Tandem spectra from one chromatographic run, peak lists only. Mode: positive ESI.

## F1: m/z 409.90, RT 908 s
403.7862 100 | 389.2533 58 | 395.1668 40 | 311.8726 23 | 298.8490 19 | 257.8680 8 | 279.3109 7 | 250.2933 6 | 398.3784 5 | 397.6516 5

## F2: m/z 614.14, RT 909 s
591.7948 100 | 604.8059 76 | 592.5087 63 | 499.2107 61 | 605.4226 57 | 582.9656 34 | 550.3965 21 | 500.2910 14 | 551.0710 12 | 549.5202 11

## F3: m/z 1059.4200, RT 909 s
1042.5344 100 | 1041.5602 49 | 880.1259 40 | 809.2238 26 | 605.1066 20 | 791.5070 17 | 588.3816 14 | 898.2955 13 | 1024.3956 12 | 779.3433 11

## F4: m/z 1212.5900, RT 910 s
1084.6420 100 | 1167.5367 48 | 1085.6294 37 | 1193.5667 24 | 1083.7672 21 | 707.4807 17 | 1168.6259 14 | 706.4020 11 | 1194.5548 11 | 880.5919 10

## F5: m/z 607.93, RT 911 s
542.8990 100 | 542.1300 22 | 585.4943 6 | 598.3540 6 | 462.3399 6 | 528.8098 4 | 599.2115 3 | 576.5792 3 | 461.5535 3 | 545.1526 2

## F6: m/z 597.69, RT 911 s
483.4238 100 | 533.1235 78 | 575.8285 26 | 313.1847 23 | 541.3222 19 | 579.4321 18 | 562.0614 16 | 559.3030 15 | 526.5012 14 | 580.6317 14

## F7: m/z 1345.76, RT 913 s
1186.3938 100 | 726.2576 56 | 1327.3220 37 | 712.6339 31 | 727.3160 30 | 1187.2848 28 | 725.1388 26 | 1185.3184 25 | 942.4646 24 | 822.0928 24

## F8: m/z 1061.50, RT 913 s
1043.4327 100 | 1044.3794 73 | 1042.4713 60 | 881.4000 29 | 882.3414 21 | 863.3767 19 | 864.3866 17 | 810.3607 16 | 811.4310 13 | 1025.3671 12

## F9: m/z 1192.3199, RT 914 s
1062.5037 100 | 1061.6379 53 | 1063.4708 20 | 883.3866 20 | 882.3280 16 | 901.4729 13 | 900.4834 11 | 1060.6262 10 | 1173.3783 7 | 899.4788 7

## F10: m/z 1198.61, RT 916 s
1153.6282 100 | 1179.6749 63 | 693.4126 57 | 1154.6158 47 | 1084.5245 40 | 692.4000 38 | 880.4847 35 | 879.5280 34 | 1180.6776 26 | 1085.5817 14

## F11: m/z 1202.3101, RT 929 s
1073.3719 100 | 894.3364 40 | 912.3232 25 | 827.3054 4 | 809.3051 4 | 1055.5582 4 | 1184.4934 4 | 876.6431 2

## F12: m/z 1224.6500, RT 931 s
1097.5875 100 | 1098.6877 63 | 1180.6057 44 | 1181.6738 25 | 706.4161 20 | 1206.7625 18 | 893.5104 14 | 1207.6790 12 | 906.4591 9 | 979.5607 9

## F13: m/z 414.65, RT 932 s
408.4854 100 | 393.9009 55 | 279.2578 46 | 399.8595 40 | 327.9082 35 | 305.8454 17 | 318.7240 14 | 257.1601 7 | 394.8317 5 | 402.4171 5

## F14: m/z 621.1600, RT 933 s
598.8578 100 | 611.8483 82 | 513.2180 67 | 599.5721 66 | 612.6903 54 | 590.1453 44 | 557.5662 38 | 581.2469 13 | 514.2085 13 | 556.2561 10

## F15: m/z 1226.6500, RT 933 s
1098.5864 100 | 1181.5709 49 | 1099.6167 34 | 1207.5833 25 | 1097.7468 19 | 1182.6545 18 | 707.4160 18 | 706.3922 13 | 1208.6553 11 | 894.5400 10

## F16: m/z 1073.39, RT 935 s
1056.4946 100 | 1055.5065 32 | 894.3848 30 | 569.3845 22 | 876.4326 22 | 809.2195 13 | 791.4245 10 | 811.2284 9 | 1029.7828 7 | 726.6259 6

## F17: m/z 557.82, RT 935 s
549.0291 100 | 548.2968 95 | 539.3256 41 | 463.3120 22 | 489.4228 21 | 397.1896 19 | 549.8196 14 | 498.8364 13 | 421.1829 13 | 540.4164 12

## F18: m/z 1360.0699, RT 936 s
1224.6917 100 | 1201.6575 17 | 1244.1250 12 | 1223.9521 11 | 727.0643 9 | 1200.1744 7 | 1202.2667 6 | 1254.7178 6 | 1314.8291 5 | 838.5521 5

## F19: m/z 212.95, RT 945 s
181.0391 100 | 195.0521 94 | 177.2307 69 | 85.0837 18 | 184.8912 13 | 157.1385 11 | 162.9973 9 | 171.0581 9 | 137.1181 9 | 189.7790 8

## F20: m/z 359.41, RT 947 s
185.1601 100 | 277.7952 86 | 299.0798 71 | 180.1965 49 | 265.0391 39 | 243.1320 34 | 205.1338 33 | 315.3172 28 | 342.3913 24 | 295.2026 24

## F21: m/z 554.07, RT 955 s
544.8611 100 | 462.1506 47 | 449.1622 32 | 244.2101 21 | 518.1818 9 | 463.2277 8 | 444.2603 6 | 531.8702 5 | 415.1253 4 | 245.1928 4

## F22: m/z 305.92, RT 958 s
260.1951 100 | 156.1107 100 | 212.2665 70 | 168.9682 65 | 210.1990 62 | 170.0366 58 | 278.1927 55 | 288.2269 53 | 163.0707 52 | 222.1938 51

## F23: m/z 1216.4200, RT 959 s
1087.5442 100 | 908.3062 55 | 926.4913 20 | 1086.9003 7 | 809.4279 7 | 1070.4706 4 | 827.4691 3 | 1198.1960 2 | 1069.3469 2

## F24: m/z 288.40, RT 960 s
116.9906 100 | 173.0177 73 | 130.9963 52 | 88.0117 8 | 117.9862 5 | 174.0472 4 | 175.0761 3 | 114.9331 3 | 218.1755 2 | 90.9583 2

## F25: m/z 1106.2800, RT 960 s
863.4553 100 | 974.2975 45 | 845.4225 44 | 1088.2440 16 | 862.7867 7 | 899.3977 3 | 1087.4821 3 | 861.2218 2 | 917.3116 2

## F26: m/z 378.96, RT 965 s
347.2923 100 | 318.1277 65 | 373.6766 56 | 343.1736 40 | 311.2815 36 | 266.0366 34 | 129.0589 29 | 348.8884 27 | 340.3505 21 | 282.2805 18

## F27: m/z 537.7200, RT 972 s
448.0786 100 | 462.3016 81 | 523.6074 75 | 528.1948 42 | 244.1831 36 | 398.2312 19 | 514.7081 16 | 528.8911 16 | 481.5559 14 | 443.0727 13

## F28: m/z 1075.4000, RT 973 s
945.3719 100 | 832.3763 54 | 946.4709 53 | 831.3055 28 | 766.4397 25 | 784.3676 23 | 767.3430 14 | 1057.2791 11 | 785.3437 10 | 1047.5059 5

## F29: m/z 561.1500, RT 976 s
551.6555 100 | 462.1405 47 | 552.3195 43 | 463.1569 32 | 244.1642 31 | 538.5446 13 | 532.0205 10 | 444.3277 9 | 547.1316 7 | 429.2413 5

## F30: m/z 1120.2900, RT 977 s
877.3829 100 | 859.3617 68 | 988.4006 39 | 1102.1298 31 | 876.3315 23 | 858.7546 16 | 1101.0514 16 | 875.2634 12 | 1076.2084 9 | 619.3013 8

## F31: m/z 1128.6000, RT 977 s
1084.5763 100 | 1085.5356 61 | 1110.4443 30 | 1100.4418 24 | 1101.4667 19 | 1083.9719 17 | 1111.5768 15 | 1094.4979 13 | 996.4252 8 | 883.4352 6

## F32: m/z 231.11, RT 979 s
213.1176 100 | 216.2302 57 | 203.2386 49 | 223.0395 38 | 175.0422 30 | 189.2015 26 | 147.0206 21 | 150.9900 21 | 171.1416 20 | 161.1526 16

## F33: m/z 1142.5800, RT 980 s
1098.5345 100 | 1099.5139 48 | 1097.4148 32 | 1114.4979 19 | 1124.5942 15 | 1108.5070 12 | 1115.5732 12 | 1125.6134 9 | 1010.4965 8 | 1109.6262 6

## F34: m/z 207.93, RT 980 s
179.9951 100 | 152.0453 93 | 166.1478 58 | 139.9444 54 | 190.1084 53 | 195.1866 47 | 203.0623 47 | 96.0419 22 | 135.1693 21 | 199.1702 21

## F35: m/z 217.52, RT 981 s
161.1146 100 | 147.1262 59 | 133.1080 39 | 200.0574 30 | 199.0808 25 | 189.2042 23 | 135.0115 22 | 120.9793 17 | 202.0704 14 | 118.9483 14

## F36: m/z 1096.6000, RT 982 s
1052.4757 100 | 1053.4934 70 | 1078.4626 21 | 964.5198 16 | 1079.5520 14 | 1068.4397 11 | 1051.7427 9 | 1069.5482 8 | 965.4349 6 | 851.4891 6

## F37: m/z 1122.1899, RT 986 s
878.3420 100 | 989.4303 39 | 860.3600 38 | 877.3956 38 | 1103.1158 28 | 879.3914 22 | 859.4590 16 | 988.5385 12 | 990.4574 11 | 903.1416 3

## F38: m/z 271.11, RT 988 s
252.9628 100 | 235.2799 31 | 238.9239 26 | 255.9542 15 | 201.2573 13 | 147.1671 13 | 240.0339 13 | 148.8678 9 | 203.0486 8 | 209.0958 8

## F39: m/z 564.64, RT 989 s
541.8883 100 | 542.5641 67 | 555.0509 57 | 556.0201 13 | 543.5371 12 | 532.9669 11 | 520.6107 5 | 535.2280 5 | 534.2128 5 | 463.9957 4

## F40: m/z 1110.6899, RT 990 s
1066.4845 100 | 1067.5060 60 | 1092.4766 14 | 978.3918 10 | 1082.4620 9 | 1093.5571 9 | 1048.4957 7 | 765.3427 6 | 865.5175 5 | 1083.6066 5

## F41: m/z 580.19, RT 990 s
571.0363 100 | 557.8090 66 | 558.5240 40 | 566.0627 40 | 571.9713 24 | 537.3275 10 | 562.7123 10 | 538.0529 9 | 563.5385 8 | 566.9506 8

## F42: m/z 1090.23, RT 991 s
846.3180 100 | 845.3188 35 | 847.4232 11 | 1071.2550 6

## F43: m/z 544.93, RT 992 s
462.1256 100 | 244.1618 19 | 463.1336 14 | 444.2193 9 | 405.2549 7 | 531.0369 7 | 488.2802 5 | 313.9541 3 | 300.1931 2 | 414.1547 2

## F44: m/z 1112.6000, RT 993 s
1067.5504 100 | 1068.5520 50 | 1093.4381 18 | 1069.6022 16 | 1066.8456 12 | 1083.4698 9 | 1094.4758 9 | 979.5123 8 | 1049.4296 5 | 766.3325 5

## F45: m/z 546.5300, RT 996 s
462.1454 100 | 463.1561 76 | 464.1901 29 | 244.1584 25 | 531.6968 14 | 488.9187 11 | 245.1553 10 | 444.2384 9 | 406.0713 9 | 445.2773 6

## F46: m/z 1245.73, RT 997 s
1087.1542 100 | 1192.7985 24 | 1224.9917 15 | 937.7819 12 | 1115.4872 12 | 1131.0378 11 | 1084.6377 10 | 697.7343 9 | 1091.4091 7 | 1047.6715 7

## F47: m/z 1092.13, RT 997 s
848.3768 100 | 847.5001 71 | 846.5746 21 | 1073.3844 7 | 849.3877 4 | 845.4993 3 | 861.2443 2 | 463.1691 2

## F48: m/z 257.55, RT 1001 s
87.9283 100 | 88.9380 42 | 101.9884 18 | 103.0761 10 | 240.2940 9 | 239.0837 9 | 213.2168 7 | 200.8175 3 | 211.0614 3 | 85.9999 3

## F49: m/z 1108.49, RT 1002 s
563.7915 100 | 1064.5142 69 | 864.4507 49 | 564.4862 46 | 763.1388 26 | 1090.6309 25 | 1089.5983 23 | 975.3214 18 | 878.4122 17 | 1065.4988 14

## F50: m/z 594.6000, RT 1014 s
529.8373 100 | 565.5153 23 | 538.7949 17 | 571.8844 14 | 579.3806 11 | 553.6841 10 | 585.7642 9 | 576.1945 6 | 459.0226 6 | 537.1152 6

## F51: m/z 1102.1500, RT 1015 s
859.4468 100 | 858.5175 57 | 857.3119 16 | 462.2117 7 | 841.4391 5 | 1083.3994 4 | 1084.4718 3 | 444.3090 3 | 641.3665 2

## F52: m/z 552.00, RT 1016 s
462.1510 100 | 463.1252 22 | 244.1476 14 | 444.1355 10 | 495.1420 6 | 321.0517 3 | 307.2319 3 | 412.2387 2 | 445.2079 2 | 537.6896 2

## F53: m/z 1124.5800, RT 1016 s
1080.5848 100 | 1081.6222 65 | 1106.4714 18 | 1079.9305 17 | 1107.4213 11 | 992.4833 10 | 1096.5072 8 | 1062.4036 7 | 779.3516 7 | 1097.6307 6

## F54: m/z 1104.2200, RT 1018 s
860.3682 100 | 859.4990 60 | 861.3752 13 | 1085.2837 6 | 873.2559 3

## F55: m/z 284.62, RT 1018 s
87.9751 100 | 102.0347 27 | 266.2304 14 | 240.3041 10 | 158.9771 9 | 267.1489 7 | 88.9660 7 | 228.2680 5 | 248.2194 4 | 85.1107 4

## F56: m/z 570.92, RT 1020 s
549.0150 100 | 562.0382 32 | 549.8595 15 | 562.7828 7 | 540.0383 7 | 553.1241 3 | 535.2482 3 | 499.1184 2

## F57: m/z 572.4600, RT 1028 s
549.7382 100 | 562.7886 48 | 550.3787 42 | 551.1685 21 | 563.5800 19 | 540.9770 10 | 536.0162 6 | 499.1331 4 | 508.3990 4 | 564.3085 4

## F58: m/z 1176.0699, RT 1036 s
1096.1982 100 | 1046.2136 23 | 1067.2648 15 | 785.2063 12 | 1140.1328 11 | 1163.0181 11 | 779.2482 6 | 1009.0854 5 | 1157.7290 5 | 1047.8173 4

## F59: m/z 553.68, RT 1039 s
462.1647 100 | 463.1420 93 | 464.1439 41 | 244.1716 34 | 245.1882 14 | 539.0396 14 | 465.1862 13 | 444.1958 12 | 445.2577 11 | 496.7511 9

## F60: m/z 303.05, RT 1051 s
285.2118 100 | 267.2255 28 | 257.2360 11 | 127.0729 10 | 247.0932 10 | 161.0092 9 | 200.9435 9 | 243.1238 8 | 163.1338 8 | 199.1716 7

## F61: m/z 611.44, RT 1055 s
567.3214 100 | 568.4694 31 | 538.3259 29 | 537.3717 25 | 565.3317 21 | 551.2875 7 | 539.4025 6 | 579.3043 4 | 494.3423 3 | 593.2734 2

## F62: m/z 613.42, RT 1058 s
569.4109 100 | 567.2789 32 | 539.3860 27 | 540.3224 23 | 568.6113 20 | 570.4683 13 | 553.3918 6 | 538.4125 6 | 581.2152 5 | 595.2399 3

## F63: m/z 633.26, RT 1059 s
589.1422 100 | 515.3577 45 | 559.2426 31 | 557.3832 5

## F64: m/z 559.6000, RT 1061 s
462.1296 100 | 463.2709 23 | 244.1340 16 | 515.2883 8 | 444.1178 6 | 476.1360 6 | 502.1660 6 | 544.9185 5 | 419.3329 5 | 516.3184 3

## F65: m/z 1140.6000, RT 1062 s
1095.5880 100 | 1096.5458 52 | 1094.9728 19 | 1121.5320 17 | 1097.6207 16 | 1007.5676 11 | 1122.5084 8 | 1111.5631 7 | 794.3585 7 | 1077.5796 6

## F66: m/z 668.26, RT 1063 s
609.3463 100 | 624.4760 80 | 595.0663 54 | 571.4064 40 | 649.7672 33 | 650.5256 24 | 623.5453 22 | 527.2108 20 | 622.3270 19 | 381.0298 16

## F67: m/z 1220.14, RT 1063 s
634.4806 100 | 1183.5494 63 | 1072.7545 41 | 703.5738 35 | 1193.5305 33 | 1159.6018 30 | 911.1151 29 | 977.7883 29 | 694.5037 26 | 1175.2185 26

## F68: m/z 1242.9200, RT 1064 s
633.0989 100 | 589.2594 32 | 1124.5028 12 | 851.7230 7 | 1106.5015 7 | 969.9089 7 | 559.1804 7 | 634.3240 6 | 1126.6006 6 | 1120.3221 6

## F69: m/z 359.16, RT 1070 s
340.4096 100 | 341.4145 31 | 345.1530 12 | 344.2117 9 | 105.9904 8 | 299.1812 6 | 357.0268 5 | 333.2515 5 | 343.1876 4 | 332.2770 4

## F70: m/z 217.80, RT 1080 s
161.1330 100 | 175.0090 81 | 199.9982 70 | 132.9316 57 | 147.0672 48 | 135.1332 34 | 189.1706 28 | 172.1225 22 | 203.2500 20 | 105.0470 20

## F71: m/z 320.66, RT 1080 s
260.2191 100 | 183.0626 66 | 116.9315 40 | 184.1088 30 | 224.0734 29 | 261.1626 20 | 205.1656 16 | 170.0215 15 | 246.2132 13 | 120.9763 12

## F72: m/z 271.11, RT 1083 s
252.7959 100 | 238.9311 91 | 229.1135 85 | 243.2529 63 | 134.9135 62 | 159.0601 41 | 256.0027 37 | 203.1630 35 | 201.0056 32 | 258.9867 25

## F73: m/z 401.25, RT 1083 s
341.0943 100 | 323.2278 16 | 383.2179 11

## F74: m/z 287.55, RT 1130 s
269.2269 100 | 174.9609 15 | 213.1435 15 | 229.1810 15 | 231.0706 14 | 161.1358 12 | 259.2189 12 | 173.1591 10 | 147.0948 9 | 135.0582 8

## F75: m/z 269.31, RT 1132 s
213.1107 100 | 199.1082 61 | 159.1002 44 | 241.1358 40 | 227.1923 38 | 173.1588 32 | 145.0085 25 | 161.1024 23 | 187.1656 22 | 185.1846 22

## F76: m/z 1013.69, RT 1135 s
886.5256 100 | 867.4961 36 | 887.6870 15 | 868.6404 8 | 740.7139 5

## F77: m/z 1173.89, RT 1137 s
1027.7904 100 | 1028.7899 47 | 1026.9463 16 | 1026.1340 3 | 1069.8004 3

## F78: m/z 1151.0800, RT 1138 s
1093.7544 100 | 1014.6476 65 | 1119.7847 42 | 1035.8309 35 | 957.3257 32 | 1005.8821 29 | 1108.0966 27 | 1036.6130 15 | 1124.7469 14 | 1132.4612 14

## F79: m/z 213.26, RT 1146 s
195.1255 100 | 171.0297 41 | 157.0371 37 | 143.0632 33 | 177.0696 30 | 166.9940 19 | 195.9754 17 | 180.9171 11 | 158.9932 9 | 200.9810 8

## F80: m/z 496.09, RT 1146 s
478.4214 100 | 389.2632 88 | 236.1839 57 | 390.0284 47 | 184.1381 32 | 486.6909 21 | 422.9998 15 | 422.1295 14 | 403.7508 14 | 282.2281 10

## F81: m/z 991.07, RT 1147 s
854.9121 100 | 959.9417 53 | 947.7871 24 | 814.4567 23 | 769.4235 23 | 844.6970 16 | 772.0037 16 | 946.5677 16 | 888.4425 15 | 682.3698 14

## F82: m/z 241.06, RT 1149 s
223.2251 100 | 199.0021 46 | 230.7771 31 | 213.1860 30 | 185.1736 20 | 226.1929 17 | 196.0747 12 | 139.1721 9 | 160.0800 5 | 182.1921 4

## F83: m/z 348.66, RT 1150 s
172.1035 100 | 170.0211 77 | 227.1411 59 | 159.0847 45 | 184.0424 37 | 226.1169 35 | 212.0108 29 | 173.1606 21 | 158.0533 19 | 171.1308 16

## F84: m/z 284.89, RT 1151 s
267.1451 100 | 88.0324 91 | 243.2642 24 | 242.1332 22 | 257.3034 20 | 240.2984 18 | 241.2274 18 | 227.2261 14 | 147.0767 12 | 225.2411 11

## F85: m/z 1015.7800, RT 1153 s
868.7621 100 | 869.7241 28 | 867.9474 27 | 870.8290 5

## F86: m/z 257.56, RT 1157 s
88.0347 100 | 240.2484 68 | 88.9439 35 | 201.2074 31 | 230.2788 29 | 147.1396 27 | 149.1140 26 | 229.2359 23 | 239.0293 22 | 175.0512 18

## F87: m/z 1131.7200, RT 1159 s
1003.6472 100 | 984.6726 37 | 1004.6288 30 | 1002.7439 21 | 985.6720 10 | 983.7778 7 | 857.6542 5

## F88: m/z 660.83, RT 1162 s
519.4403 100 | 642.2574 42 | 599.4845 2

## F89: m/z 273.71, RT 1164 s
255.1869 100 | 195.9757 30 | 218.2351 21 | 231.1202 18 | 245.0412 18 | 213.9610 16 | 125.8405 16 | 191.0406 15 | 246.1453 15 | 230.1853 14

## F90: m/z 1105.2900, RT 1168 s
861.3827 100 | 860.3752 46 | 859.1678 24 | 1044.6356 19 | 862.4719 19 | 1086.4905 15 | 1072.4542 15 | 877.7639 13 | 552.0378 13 | 572.3907 11

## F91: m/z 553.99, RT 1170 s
535.3873 100 | 311.2230 95 | 536.4472 92 | 481.2444 87 | 293.1607 52 | 494.1342 40 | 329.2305 36 | 521.3532 33 | 463.2513 29 | 464.3314 28

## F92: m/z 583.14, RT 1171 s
509.2447 100 | 510.1309 44 | 564.2863 21 | 565.2825 20 | 525.3713 16 | 519.6154 16 | 551.2610 15 | 427.7545 12 | 539.4169 11 | 205.0677 10

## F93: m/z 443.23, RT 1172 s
383.0732 100 | 323.2052 23 | 355.1336 12

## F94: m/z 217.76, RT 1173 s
161.1026 100 | 199.8855 93 | 172.0955 86 | 147.0340 71 | 133.0517 43 | 162.1702 35 | 189.2038 31 | 118.9921 27 | 123.0097 26 | 203.2532 26

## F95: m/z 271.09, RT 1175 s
215.0947 100 | 201.2089 78 | 161.1596 55 | 147.0761 55 | 229.1635 52 | 159.0576 46 | 175.1873 43 | 149.1378 43 | 121.0552 38 | 187.0230 36

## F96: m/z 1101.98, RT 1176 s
955.6541 100 | 803.5383 91 | 956.7118 52 | 804.5901 31 | 657.5135 16 | 658.6098 6 | 997.6896 3 | 998.6038 2

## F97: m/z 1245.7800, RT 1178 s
1118.6917 100 | 1099.8101 54 | 1119.7020 44 | 1100.7751 25 | 1117.8925 13 | 1098.9441 11 | 972.6393 7 | 1187.6686 6 | 973.7562 4 | 1129.8427 3

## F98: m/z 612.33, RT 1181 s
568.4274 100 | 538.4523 35 | 539.3072 34 | 593.2783 24 | 566.3355 21 | 351.2408 20 | 567.6930 18 | 594.3712 17 | 569.5362 16 | 552.5367 8

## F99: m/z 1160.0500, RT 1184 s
861.5303 100 | 1013.7317 89 | 1014.6957 50 | 862.6665 38 | 715.5278 13 | 716.6774 5

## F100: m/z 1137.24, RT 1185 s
1094.4366 100 | 923.5057 26 | 851.8180 24 | 881.8568 21 | 962.4795 21 | 1055.9749 19 | 938.0602 19 | 930.3181 17 | 990.2666 16 | 767.5389 15

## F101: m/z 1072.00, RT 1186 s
925.7379 100 | 924.7623 57 | 926.7345 43 | 923.8744 11 | 1038.6448 2

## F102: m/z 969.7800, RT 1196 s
823.7384 100 | 824.6725 41 | 822.8546 19 | 821.8392 3

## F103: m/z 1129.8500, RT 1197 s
983.7706 100 | 982.8014 99 | 984.7301 40 | 981.8538 16 | 1096.8252 4 | 1025.6277 2

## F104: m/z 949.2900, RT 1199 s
917.7097 100 | 918.7203 41 | 916.4371 24 | 919.5831 23 | 677.6289 15 | 885.7589 11 | 401.3113 11 | 648.4656 10 | 599.5968 9 | 565.2815 9

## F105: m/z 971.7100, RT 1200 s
824.7299 100 | 825.6788 29 | 823.9019 22 | 826.6644 5 | 866.6001 2

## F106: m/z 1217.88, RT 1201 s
919.6112 100 | 1071.7623 71 | 1072.7543 43 | 920.7346 36 | 773.6239 14 | 1071.1052 6 | 774.7484 6

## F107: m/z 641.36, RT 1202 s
623.3505 100 | 622.4781 70 | 516.2344 64 | 500.3083 61 | 482.4606 28 | 609.5482 28 | 514.2650 26 | 581.5297 25 | 365.6567 20 | 624.1586 20

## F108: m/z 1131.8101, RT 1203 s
984.7489 100 | 985.7955 33 | 983.7864 17 | 986.8463 7 | 1026.6980 2

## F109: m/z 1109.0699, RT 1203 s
1066.4647 100 | 962.3903 65 | 1025.8572 33 | 1065.7170 33 | 1064.6229 26 | 972.7224 20 | 1092.7157 18 | 633.2635 18 | 995.1031 17 | 522.2267 17

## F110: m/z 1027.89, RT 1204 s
881.7317 100 | 882.7291 49 | 880.8464 28 | 879.5992 4 | 969.5686 2 | 923.6155 2

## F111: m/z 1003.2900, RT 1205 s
856.8846 100 | 888.8621 61 | 872.5245 52 | 756.5170 22 | 725.9509 22 | 675.0667 21 | 561.5791 21 | 707.4467 19 | 725.3375 18 | 748.1632 18

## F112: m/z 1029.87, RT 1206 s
882.7563 100 | 883.7255 39 | 881.9187 17 | 884.7611 8 | 924.7782 2

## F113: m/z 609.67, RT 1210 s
591.2676 100 | 592.2606 36 | 531.3814 24 | 559.2828 12 | 577.3335 9 | 532.3484 9 | 515.2424 4 | 563.3741 4 | 560.2593 4 | 578.3976 3

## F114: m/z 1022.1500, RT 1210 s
990.6390 100 | 989.5698 68 | 763.0036 38 | 983.8126 20 | 894.8340 19 | 957.5138 18 | 962.3926 16 | 842.9955 14 | 891.0532 13 | 724.8908 13

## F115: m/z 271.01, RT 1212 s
201.1743 100 | 215.2239 94 | 242.9506 81 | 175.1339 51 | 159.0213 49 | 135.1326 41 | 161.1844 36 | 229.1751 35 | 158.0644 32 | 171.1689 28

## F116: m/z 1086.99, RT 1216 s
939.8383 100 | 940.7681 43 | 939.1603 12 | 941.7693 9 | 981.6006 2

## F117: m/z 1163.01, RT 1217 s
1102.6715 100 | 1016.0311 80 | 1089.3264 80 | 1131.2906 77 | 865.4365 57 | 602.5237 57 | 1104.5748 51 | 1015.3661 48 | 951.4875 42 | 872.5106 40

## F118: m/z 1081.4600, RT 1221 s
953.6329 100 | 1048.7147 75 | 1049.8638 48 | 796.6924 36 | 954.8728 22 | 884.8281 14 | 1063.0728 14 | 488.4870 14 | 894.9690 11 | 844.8512 11

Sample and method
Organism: Okeania lorea
Acquired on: LTQ Advantage Max spectrometer
Study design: Cyanobacterial samples identified as Okeania lorea were analysed by LC-MS/MS for GNPS molecular networking.
This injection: method: LTQ Advantage Max
Study: Cyanobacteria, Okeania lorea
Repository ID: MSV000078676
